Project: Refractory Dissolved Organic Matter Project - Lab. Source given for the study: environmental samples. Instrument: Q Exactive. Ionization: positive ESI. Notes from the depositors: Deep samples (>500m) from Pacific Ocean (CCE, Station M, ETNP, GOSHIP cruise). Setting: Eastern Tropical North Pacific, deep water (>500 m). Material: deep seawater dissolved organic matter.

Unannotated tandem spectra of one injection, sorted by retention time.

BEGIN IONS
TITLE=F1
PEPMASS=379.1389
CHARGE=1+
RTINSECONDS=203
287.0939 12
287.1277 9
301.1114 10
315.1254 10
319.1253 15
333.1436 16
347.1235 15
361.1380 36
361.1782 14
379.1397 100
END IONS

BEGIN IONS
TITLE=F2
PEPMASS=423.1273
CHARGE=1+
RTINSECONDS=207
359.1182 63
359.1550 30
373.0982 29
378.1560 30
381.6597 30
391.1123 36
391.1522 63
405.1217 79
405.1665 100
412.6949 30
END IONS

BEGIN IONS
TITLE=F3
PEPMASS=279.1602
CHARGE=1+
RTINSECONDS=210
149.0228 94
149.0957 31
191.1060 57
201.0902 40
205.0857 42
219.0982 100
234.1120 56
251.1054 50
261.1235 55
263.9252 32
END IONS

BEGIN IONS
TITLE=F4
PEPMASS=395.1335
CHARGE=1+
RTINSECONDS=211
243.0986 10
261.1115 11
271.1330 10
349.1341 21
359.1150 10
363.1157 14
363.1541 11
377.1266 25
377.1694 14
395.1284 100
END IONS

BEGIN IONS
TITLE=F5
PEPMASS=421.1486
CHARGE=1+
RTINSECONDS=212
201.9386 6
325.1075 6
357.1364 6
359.1597 7
371.1219 8
375.1541 14
385.1335 8
389.1339 13
403.1434 18
421.1506 100
END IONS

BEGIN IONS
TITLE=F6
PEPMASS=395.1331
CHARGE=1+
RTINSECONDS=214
247.0938 8
335.1206 11
349.1369 14
350.1233 9
359.1201 11
363.1193 19
363.1573 10
377.1286 28
377.1723 12
395.1291 100
END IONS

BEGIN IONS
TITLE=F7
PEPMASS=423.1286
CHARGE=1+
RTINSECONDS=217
299.1255 43
345.1353 51
349.1357 51
359.1139 45
361.1247 43
363.1144 50
377.1244 52
391.1467 79
405.1158 50
405.1678 100
END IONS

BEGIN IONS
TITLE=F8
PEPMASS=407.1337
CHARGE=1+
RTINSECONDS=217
283.1005 7
301.1105 10
329.1056 9
347.1199 12
361.1356 11
375.1163 12
375.1565 8
389.1234 15
389.1703 9
407.1288 100
END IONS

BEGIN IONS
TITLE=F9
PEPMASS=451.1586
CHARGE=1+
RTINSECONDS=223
327.1293 7
333.1363 10
345.0974 7
359.1174 7
373.1341 14
389.1598 11
391.1476 9
433.1134 11
433.1589 16
451.1636 100
END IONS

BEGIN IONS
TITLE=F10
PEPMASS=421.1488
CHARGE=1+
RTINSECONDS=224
297.1118 10
329.1060 9
343.1229 10
359.1503 9
361.1345 9
375.1519 13
377.1620 10
389.1339 14
403.1407 23
421.1504 100
END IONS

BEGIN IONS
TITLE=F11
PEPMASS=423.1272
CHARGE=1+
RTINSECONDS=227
317.1072 56
331.1184 55
349.1396 55
361.1242 58
363.1147 84
363.1563 59
377.1674 71
391.1514 100
405.1193 95
405.1572 87
END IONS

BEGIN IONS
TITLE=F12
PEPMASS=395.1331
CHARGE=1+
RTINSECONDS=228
289.1069 54
303.1250 64
317.1058 77
331.1196 59
335.1217 98
349.1341 80
363.1197 100
377.1313 84
377.1695 68
389.7760 52
END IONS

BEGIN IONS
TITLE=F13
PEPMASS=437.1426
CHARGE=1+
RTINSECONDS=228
125.0597 6
271.0960 6
331.1195 6
355.1172 8
355.1556 6
373.1398 12
391.1463 10
405.1293 9
419.1408 15
437.1393 100
END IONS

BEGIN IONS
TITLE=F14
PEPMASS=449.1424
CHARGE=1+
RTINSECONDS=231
311.0887 4
343.1224 6
350.8008 4
359.1647 4
385.1347 8
387.1435 7
403.1481 8
431.1378 12
431.1824 14
449.1377 100
END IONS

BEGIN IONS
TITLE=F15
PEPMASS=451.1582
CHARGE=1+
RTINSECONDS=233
299.0919 58
315.1247 42
327.1244 60
345.1355 66
373.1346 98
401.1342 75
405.1635 83
407.1312 55
419.1475 71
433.1528 100
END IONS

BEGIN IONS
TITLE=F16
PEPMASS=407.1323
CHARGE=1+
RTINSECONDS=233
287.1278 7
301.1078 7
329.1408 7
347.1201 12
361.1320 11
363.1410 7
375.1523 9
389.1194 14
389.1671 11
407.1288 100
END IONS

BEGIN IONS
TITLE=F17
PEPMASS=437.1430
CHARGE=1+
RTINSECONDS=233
327.1241 8
341.1420 8
359.1613 8
375.1423 7
377.1322 8
391.1445 9
405.1270 10
405.1669 10
419.1422 12
437.1384 100
END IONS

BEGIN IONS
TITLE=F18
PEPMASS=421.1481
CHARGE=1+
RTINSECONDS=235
315.1232 6
339.1234 6
343.1228 7
357.1364 9
361.1342 12
375.1465 10
377.1227 6
389.1347 13
403.1419 19
421.1500 100
END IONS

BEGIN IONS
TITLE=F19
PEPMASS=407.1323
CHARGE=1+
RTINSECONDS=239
315.1252 8
329.1041 7
343.1181 8
347.1194 11
361.1331 9
375.1157 7
375.1532 9
389.1263 11
389.1670 12
407.1276 100
END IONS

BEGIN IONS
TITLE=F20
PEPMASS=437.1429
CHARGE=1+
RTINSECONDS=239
299.0939 9
359.1194 12
373.1336 7
375.1452 10
377.1728 7
405.1254 10
405.1675 9
419.1381 13
419.1792 8
437.1389 100
END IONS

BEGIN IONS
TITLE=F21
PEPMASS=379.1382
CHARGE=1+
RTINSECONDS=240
287.1260 10
301.1062 13
305.1069 8
315.1245 12
319.1239 14
333.1348 9
334.1635 8
347.1190 19
361.1345 20
379.1334 100
END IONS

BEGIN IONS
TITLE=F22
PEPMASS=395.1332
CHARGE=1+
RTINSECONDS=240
257.1166 84
289.1080 77
317.1031 100
331.1216 58
335.1192 54
349.1348 74
350.1603 53
363.1535 75
377.1277 73
377.1691 58
END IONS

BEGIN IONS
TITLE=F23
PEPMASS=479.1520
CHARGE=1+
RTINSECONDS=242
181.2265 5
210.0794 5
217.1539 6
224.9547 5
419.1440 6
447.1370 9
457.7390 6
461.1494 14
469.5735 6
479.1486 100
END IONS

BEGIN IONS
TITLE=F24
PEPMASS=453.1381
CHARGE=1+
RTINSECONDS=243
89.1171 8
213.1962 11
322.2461 8
326.2790 27
329.1007 8
393.1689 12
400.1407 10
435.1718 8
435.3314 89
453.1373 100
END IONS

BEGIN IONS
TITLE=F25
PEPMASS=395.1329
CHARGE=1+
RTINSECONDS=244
317.1051 76
321.1031 52
331.1193 75
335.1182 69
349.1294 88
351.1485 73
363.1148 71
363.1548 80
377.1251 100
377.1673 73
END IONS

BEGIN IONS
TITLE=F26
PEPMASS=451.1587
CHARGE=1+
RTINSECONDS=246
215.1047 5
309.1086 5
313.0730 7
313.1086 5
345.1350 8
373.1292 13
401.1368 9
419.1419 10
433.1525 10
451.1628 100
END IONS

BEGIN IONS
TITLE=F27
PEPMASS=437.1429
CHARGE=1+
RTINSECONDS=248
285.1133 8
317.1049 8
345.1010 8
355.1588 5
373.1311 8
374.1219 6
387.1120 8
405.1708 5
419.1407 12
437.1365 100
END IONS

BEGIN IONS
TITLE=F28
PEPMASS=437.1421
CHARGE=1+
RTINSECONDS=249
285.1115 8
313.1073 9
341.1386 8
375.1404 9
377.1299 10
405.1231 10
405.1638 10
419.1360 16
419.1763 9
437.1366 100
END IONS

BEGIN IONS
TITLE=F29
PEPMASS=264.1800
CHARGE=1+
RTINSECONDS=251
50.0662 34
108.0681 47
108.8529 43
114.0907 100
114.1369 44
126.1077 39
128.9089 45
232.0963 42
236.1286 69
261.0695 49
END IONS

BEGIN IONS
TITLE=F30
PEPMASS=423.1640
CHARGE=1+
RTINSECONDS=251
273.1124 83
303.1225 76
317.1021 74
345.0974 87
345.1357 82
363.1107 91
363.1491 81
377.1211 77
391.1466 80
405.1591 100
END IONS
